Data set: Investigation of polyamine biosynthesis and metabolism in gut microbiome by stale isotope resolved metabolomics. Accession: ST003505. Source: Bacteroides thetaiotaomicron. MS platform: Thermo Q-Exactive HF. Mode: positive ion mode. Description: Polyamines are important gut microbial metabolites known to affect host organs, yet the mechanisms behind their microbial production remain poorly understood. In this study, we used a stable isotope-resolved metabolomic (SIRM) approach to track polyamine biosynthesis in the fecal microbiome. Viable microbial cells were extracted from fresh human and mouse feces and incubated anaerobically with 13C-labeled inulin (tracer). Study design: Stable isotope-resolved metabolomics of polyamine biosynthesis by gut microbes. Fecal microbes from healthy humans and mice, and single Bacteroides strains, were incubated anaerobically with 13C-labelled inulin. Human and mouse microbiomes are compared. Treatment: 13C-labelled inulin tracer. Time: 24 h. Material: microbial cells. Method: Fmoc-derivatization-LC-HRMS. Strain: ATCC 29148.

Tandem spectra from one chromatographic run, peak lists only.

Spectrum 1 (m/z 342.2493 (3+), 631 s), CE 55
strong (>30%): 81.071 102.092 120.058 123.117 145.050 202.108 283.263
medium (5-30%): 79.055 80.027 84.081 85.065 88.022 95.086 121.061 122.055 124.121 178.078 179.086 191.143 193.089 284.267 340.320

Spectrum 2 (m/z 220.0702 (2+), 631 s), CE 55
strong (>30%): 178.078 179.086 192.033
medium (5-30%): 180.089 183.033 193.036 194.049 210.044 212.060
weak (<5%): 56.966 93.070 95.086 107.086 121.102 203.143 203.714 233.060

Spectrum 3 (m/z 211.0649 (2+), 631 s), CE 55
strong (>30%): 178.078 179.086 215.049
medium (5-30%): 70.066 86.097 180.089 206.049 216.053 233.060
weak (<5%): 56.966 98.061 98.985 120.081 144.081 165.070 182.068 188.038 203.268 217.065 235.076 256.076 304.870

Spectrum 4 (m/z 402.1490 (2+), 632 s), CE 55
strong (>30%): 178.078 179.086 215.049 217.065
medium (5-30%): 180.089 233.060 235.076 261.055
weak (<5%): 129.019 202.272 202.284 206.049 218.069 304.879

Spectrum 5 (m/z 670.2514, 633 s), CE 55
strong (>30%): 178.078 179.086
medium (5-30%): 56.966 180.089 215.050 217.065
weak (<5%): 106.886 139.849 158.046 349.942 492.739

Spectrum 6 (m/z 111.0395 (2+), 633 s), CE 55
strong (>30%): 202.304
medium (5-30%): 50.517 60.426 65.925 70.066 70.943 71.444 71.565 73.187 81.111 88.005 96.531 97.010 105.004 115.398 115.844 115.964 163.672 185.371 191.451 199.748 206.664

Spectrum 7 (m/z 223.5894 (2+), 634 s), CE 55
strong (>30%): 130.065 178.078 179.086
medium (5-30%): 56.966 93.070 121.065 155.975 165.055 180.089 204.073 219.098 227.022 245.077
weak (<5%): 79.055 165.070 177.957 190.072 195.081 201.088 202.076 217.082 263.088

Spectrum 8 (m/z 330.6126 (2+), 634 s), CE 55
strong (>30%): 178.078 179.086
medium (5-30%): 57.071 70.066 95.086 106.087 180.089 215.049 217.065 241.054 253.053 255.033 261.054 271.064 273.044 312.326
weak (<5%): 88.076 235.075 259.064 271.028 291.054 299.658

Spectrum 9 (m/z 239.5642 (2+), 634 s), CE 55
strong (>30%): 178.078 179.086
medium (5-30%): 130.065 131.073 132.081 144.081 165.070 180.089 188.016 220.006 259.017 272.996 277.027 291.007
weak (<5%): 69.071 84.960 167.086 282.033

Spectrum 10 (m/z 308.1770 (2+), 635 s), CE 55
strong (>30%): 178.078 179.086 340.253
medium (5-30%): 56.966 71.006 79.055 81.071 95.086 102.092 123.117 180.089 215.051 341.256
weak (<5%): 57.071 67.055 71.004 77.021 91.974 105.610 145.050 165.091 192.139

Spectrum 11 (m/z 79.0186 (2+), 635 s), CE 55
strong (>30%): 53.003 56.966 65.579 71.181 72.938 76.516 79.022 82.812 87.604 90.948 95.050 97.303 102.910 113.964 142.222
medium (5-30%): 50.583 65.790 119.153

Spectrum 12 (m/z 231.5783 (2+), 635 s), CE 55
strong (>30%): 178.078 179.086 215.049
medium (5-30%): 144.081 180.089 206.049 216.053 217.065
weak (<5%): 188.039 192.081 234.064 235.076 256.076 261.055

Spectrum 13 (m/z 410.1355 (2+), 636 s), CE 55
strong (>30%): 178.078 179.086 233.038
medium (5-30%): 81.071 93.070 95.086 119.086 121.102 123.117 131.073 133.101 180.089 204.543 231.022 304.883
weak (<5%): 57.071 107.086 135.117 147.117 161.133 188.016 232.040

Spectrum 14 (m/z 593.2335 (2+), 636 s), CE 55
strong (>30%): 178.078 179.086 217.065
medium (5-30%): 180.089 204.122 215.049 233.059 235.076 261.055 304.875
weak (<5%): 218.068

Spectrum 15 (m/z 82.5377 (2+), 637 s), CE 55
strong (>30%): 56.050 56.966
medium (5-30%): 55.055 58.505 67.511 71.030 76.516 79.019 80.035 100.025
weak (<5%): 54.829 59.522 65.794 65.884 65.917 67.890 68.457 77.420 77.742 82.538 88.024 114.486

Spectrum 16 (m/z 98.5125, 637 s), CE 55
strong (>30%): 56.966
medium (5-30%): 56.073 56.943 57.936 72.938 90.948

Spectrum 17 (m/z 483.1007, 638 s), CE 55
strong (>30%): 178.078 179.086
medium (5-30%): 144.081 165.070 180.089 273.044
weak (<5%): 81.071 93.070 95.086 105.070 119.086 121.101 130.066 177.070 233.038 239.015 241.054 261.055

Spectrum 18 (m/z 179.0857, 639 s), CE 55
strong (>30%): 179.086
weak (<5%): 177.070

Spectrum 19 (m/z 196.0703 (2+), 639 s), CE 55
strong (>30%): 57.071 139.112 152.062 153.070 167.086 179.086
medium (5-30%): 56.966 83.050 140.115 141.070 165.070 168.089 169.065 177.070 178.079 179.073 180.089 181.089 190.039 204.118 205.077 304.869

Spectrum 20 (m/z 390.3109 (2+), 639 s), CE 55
strong (>30%): 73.029 81.071 84.081 102.092 123.117 130.087 179.086 311.295
medium (5-30%): 57.071 58.066 95.086 131.090 149.024 165.975 178.078 192.033 193.970 194.049 204.256 215.049 312.298 368.353

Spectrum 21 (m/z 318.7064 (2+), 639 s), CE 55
strong (>30%): 56.966 81.071 95.086 178.078 179.086
medium (5-30%): 67.055 69.071 88.022 91.055 93.071 97.992 105.070 107.086 109.102 119.086 133.101 145.102 173.133 208.502 219.175 239.155 273.043

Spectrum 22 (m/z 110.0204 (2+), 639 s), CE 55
strong (>30%): 56.668 59.284 61.058 61.078 65.910 67.055 72.744 84.713 85.390 86.993 87.005 92.050 96.531 100.025 105.004 106.074 112.485 113.964 115.965 140.405 205.289 209.907

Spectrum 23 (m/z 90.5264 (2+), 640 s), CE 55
strong (>30%): 113.964 115.965 131.975
medium (5-30%): 56.966 65.039 72.938 76.516 87.005 88.005 96.946 97.010 98.512 108.959 116.972 117.960 133.975 154.991
weak (<5%): 61.017 68.387 70.466 77.100 88.024

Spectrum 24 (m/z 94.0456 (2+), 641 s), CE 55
strong (>30%): 53.039 67.055 71.030 82.538 91.055 105.045 121.958 130.959 148.969
medium (5-30%): 54.827 63.183 68.339 68.359 71.193 77.388 80.035 80.688 80.765 96.827 101.605 128.121 181.338

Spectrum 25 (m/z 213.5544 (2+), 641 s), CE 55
strong (>30%): 84.960 178.078 179.086 222.044
medium (5-30%): 56.966 57.071 69.071 88.077 91.055 95.086 102.971 107.050 123.795 139.003 165.070 171.081 180.089 190.039 204.034 239.783 240.054 304.871

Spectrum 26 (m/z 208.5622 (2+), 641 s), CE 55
strong (>30%): 178.078 179.086 181.065
medium (5-30%): 56.966 144.033 153.070 172.028 180.089 190.039 192.054 213.054
weak (<5%): 107.049 117.960 126.023 154.018 165.070

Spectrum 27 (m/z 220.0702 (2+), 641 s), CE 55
strong (>30%): 178.078 179.086 192.033 210.044
medium (5-30%): 174.062 180.089 193.037 194.049 203.143 212.060
weak (<5%): 93.071 121.102 181.018 183.033 197.077 201.044 203.720 233.061 304.879

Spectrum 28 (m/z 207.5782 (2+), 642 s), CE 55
strong (>30%): 178.078 179.086 190.039
medium (5-30%): 56.966 107.050 115.964 144.033 172.028 180.089 213.055
weak (<5%): 126.023 192.055 202.893

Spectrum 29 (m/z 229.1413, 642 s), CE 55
strong (>30%): 178.078 179.086
medium (5-30%): 56.966 107.049 154.017 165.070 172.028 180.089 186.104 190.039 206.066 208.049
weak (<5%): 67.055 70.066 95.050 95.086 143.085 167.073 186.092 188.024 192.055 210.092

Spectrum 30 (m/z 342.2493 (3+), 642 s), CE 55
strong (>30%): 81.071 102.092 120.058 123.117 145.050 179.086 202.108 202.612 283.263 284.267
medium (5-30%): 84.081 93.037 95.086 99.045 122.055 165.070 178.078 202.624 304.862 304.884 313.102 315.116

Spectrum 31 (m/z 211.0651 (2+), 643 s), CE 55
strong (>30%): 178.078 179.086 194.097 215.049
medium (5-30%): 56.966 70.066 86.097 95.086 98.061 107.050 120.081 141.995 165.070 180.089 182.068 183.081 195.100 203.353 206.050 233.060 256.076 304.874

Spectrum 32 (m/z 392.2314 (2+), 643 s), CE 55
strong (>30%): 130.086 149.024 178.078 179.086
medium (5-30%): 57.071 71.086 73.029 81.071 84.082 102.092 119.086 123.117 131.090 147.117 165.070 180.090 213.979 239.016 287.036 305.046 311.295 312.298

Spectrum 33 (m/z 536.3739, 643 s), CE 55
strong (>30%): 178.078 179.086
medium (5-30%): 180.089
weak (<5%): 56.050 284.295 304.880

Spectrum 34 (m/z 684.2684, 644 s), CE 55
strong (>30%): 178.078 179.086
medium (5-30%): 109.010 135.917 178.213 180.089 206.112 206.121 234.837 281.799 287.084 304.874 381.296 485.904 533.108 565.232 680.013

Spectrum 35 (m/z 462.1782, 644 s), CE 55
strong (>30%): 178.078 179.086 304.878
medium (5-30%): 62.910 81.071 110.114 159.919 165.070 180.089 215.050 269.027 386.688 445.377

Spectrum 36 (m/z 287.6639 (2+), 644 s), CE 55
strong (>30%): 178.078 179.086
medium (5-30%): 56.966 57.071 81.071 95.086 102.056 144.081 180.089 208.883 212.237 226.894 230.248 241.054 273.044 304.871 307.551 340.253
weak (<5%): 64.934 105.666 204.397 332.796

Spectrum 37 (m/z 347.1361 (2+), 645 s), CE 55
strong (>30%): 178.078 179.086
medium (5-30%): 81.071 180.089 192.034 192.054 194.049 206.755 212.060 238.040 241.053 255.034 273.044 304.869
weak (<5%): 56.966 77.484 124.076 172.943 206.766 253.054 408.308 491.904

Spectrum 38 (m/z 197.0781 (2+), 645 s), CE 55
strong (>30%): 152.062 153.070
medium (5-30%): 56.966 57.071 67.055 81.071 128.039 140.115 141.070 144.033 146.049 154.073 165.070 168.089 169.065 178.078 179.086 180.089 192.055 205.424 210.065
weak (<5%): 205.414

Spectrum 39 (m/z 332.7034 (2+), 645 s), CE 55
strong (>30%): 56.966 81.071 84.960 91.055 178.078 179.086
medium (5-30%): 67.055 92.143 93.071 95.086 97.992 102.971 107.086 109.101 125.987 135.117 143.997 145.050 145.101 201.164 270.243 304.872

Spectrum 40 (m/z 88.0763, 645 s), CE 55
strong (>30%): 88.076
weak (<5%): 70.066

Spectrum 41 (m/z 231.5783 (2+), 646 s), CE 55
strong (>30%): 178.078 179.086 215.049
medium (5-30%): 84.960 180.089 202.172 202.185 206.049 216.053 217.065 304.872
weak (<5%): 56.966 144.081 192.911 235.076 256.076 261.056

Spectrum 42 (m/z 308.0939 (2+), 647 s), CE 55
strong (>30%): 178.078 179.086
medium (5-30%): 56.966 172.028 180.089 190.039 203.780 215.034 233.045 340.253
weak (<5%): 81.071 147.992 208.050 304.866 341.255

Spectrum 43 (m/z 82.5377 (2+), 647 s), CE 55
strong (>30%): 56.050 56.966
medium (5-30%): 55.055 67.511 71.030 76.516 79.019 80.035 80.855 82.538 95.811 100.025 120.637
weak (<5%): 54.400 58.962 65.876 67.042 68.473 72.029 74.316 80.935 88.024

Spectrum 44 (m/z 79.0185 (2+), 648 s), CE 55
strong (>30%): 55.667 56.674 56.966 57.128 61.012 61.054 72.938 79.022 84.421 90.948 94.221 95.050 100.715 113.964 146.431
medium (5-30%): 66.625 80.951

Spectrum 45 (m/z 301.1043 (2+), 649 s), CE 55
strong (>30%): 178.078 179.086
medium (5-30%): 56.966 157.065 158.049 160.028 176.060 180.089 201.055 219.066
weak (<5%): 57.071 71.086 109.992 140.039 142.018 155.049 175.076 304.862 304.884

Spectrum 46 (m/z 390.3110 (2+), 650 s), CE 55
strong (>30%): 73.029 81.071 84.081 102.092 123.117 130.087 149.024 179.086 311.295
medium (5-30%): 57.071 58.066 67.055 71.086 95.086 178.078 180.089 304.865 304.885 312.298 368.352
weak (<5%): 156.102 369.356

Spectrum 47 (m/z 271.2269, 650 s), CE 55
strong (>30%): 55.055 56.966 57.071 67.055 69.071 70.066 71.086 79.911 81.071 83.086 84.960 95.086 95.105 164.916 178.078 179.086 192.911 194.097 210.921 216.901 240.766 250.081

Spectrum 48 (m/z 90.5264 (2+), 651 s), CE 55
strong (>30%): 87.005 113.964 115.964
medium (5-30%): 56.966 57.936 65.039 72.938 75.497 76.516 78.000 88.005 97.010 98.513 108.959 116.972 117.960 131.974 133.975
weak (<5%): 67.639 90.524 114.207 154.991

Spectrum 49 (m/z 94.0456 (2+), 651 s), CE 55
strong (>30%): 53.039 62.025 62.461 66.634 67.055 67.747 71.030 76.727 80.035 82.538 91.002 91.055 102.510 105.045 121.958 130.958 148.969
medium (5-30%): 60.054 73.541 80.122 103.514 138.329

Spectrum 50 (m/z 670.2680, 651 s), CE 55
strong (>30%): 178.078 179.086
medium (5-30%): 126.831 128.112 136.158 160.808 180.089 272.904 304.863 304.880 347.929 400.887 540.854

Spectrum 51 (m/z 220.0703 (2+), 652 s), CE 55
strong (>30%): 178.078 179.086 192.033 210.044
medium (5-30%): 180.089 183.033 193.037 194.049 203.143 212.060 233.060
weak (<5%): 121.065 181.018 201.044 203.982 304.871

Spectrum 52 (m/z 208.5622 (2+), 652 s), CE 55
strong (>30%): 178.078 179.086 181.065
medium (5-30%): 56.966 107.050 117.960 146.049 153.070 154.018 172.028 180.089 190.039 192.054 204.394
weak (<5%): 57.071 95.086 128.038 144.033 152.062 165.070 174.044 210.065

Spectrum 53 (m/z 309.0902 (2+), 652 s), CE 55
strong (>30%): 178.078 179.086
medium (5-30%): 56.966 81.071 180.089 203.320 203.332 340.253
weak (<5%): 67.055 69.071 74.024 84.081 95.086 190.039 193.065 215.035 304.863 304.883 341.256 342.260 358.263 507.729

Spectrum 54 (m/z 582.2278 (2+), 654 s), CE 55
strong (>30%): 178.078 179.086
medium (5-30%): 160.028 180.089 201.055 219.065 245.045 263.055
weak (<5%): 114.055 142.018 158.049 227.034 268.061

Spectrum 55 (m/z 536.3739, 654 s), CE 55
strong (>30%): 178.078 179.086
medium (5-30%): 180.089 284.295 304.869

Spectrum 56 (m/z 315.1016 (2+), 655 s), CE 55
strong (>30%): 178.078 179.086
medium (5-30%): 56.050 56.966 57.071 180.089 185.060 186.044 202.832 203.071 229.050 247.060 268.301 284.295
weak (<5%): 60.045 81.071 83.086 83.976 204.055 252.065 296.295 304.872

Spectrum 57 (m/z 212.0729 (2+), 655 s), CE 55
strong (>30%): 178.078 179.086
medium (5-30%): 56.966 149.028 167.038 178.054 180.089 196.065
weak (<5%): 169.017 176.038 187.028 192.033

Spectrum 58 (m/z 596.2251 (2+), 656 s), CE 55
strong (>30%): 178.078 179.086
medium (5-30%): 180.089 229.050 245.045 247.060
weak (<5%): 185.060 186.044 202.039 203.070 263.056 273.041 304.864

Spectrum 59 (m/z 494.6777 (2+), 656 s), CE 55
strong (>30%): 178.078 179.086
medium (5-30%): 180.089 311.294
weak (<5%): 69.071 121.065 229.050 247.060 327.078

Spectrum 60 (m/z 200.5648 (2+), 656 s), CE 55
strong (>30%): 178.078 179.086
medium (5-30%): 56.966 91.055 105.070 131.975 149.005 149.985 165.000 165.070 167.000 180.089 180.995 192.033 206.561 210.044
weak (<5%): 72.938 90.948 115.980 167.038 178.054 304.876

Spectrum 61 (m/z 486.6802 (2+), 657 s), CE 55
strong (>30%): 178.078 179.086
medium (5-30%): 105.070 180.089 185.060 186.044 229.050 247.060 273.040
weak (<5%): 202.039 203.070 204.055 252.066

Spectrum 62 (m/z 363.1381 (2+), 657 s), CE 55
strong (>30%): 178.078 179.086
medium (5-30%): 56.966 149.028 167.038 178.054 180.089 196.065 241.054 273.044
weak (<5%): 192.033 203.637 255.033 344.133

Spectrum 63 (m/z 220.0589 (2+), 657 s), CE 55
strong (>30%): 178.078 179.086
medium (5-30%): 91.055 105.070 149.005 165.000 165.070 180.089 180.995 192.033 194.027 203.143 210.044 304.874
weak (<5%): 166.979 194.049
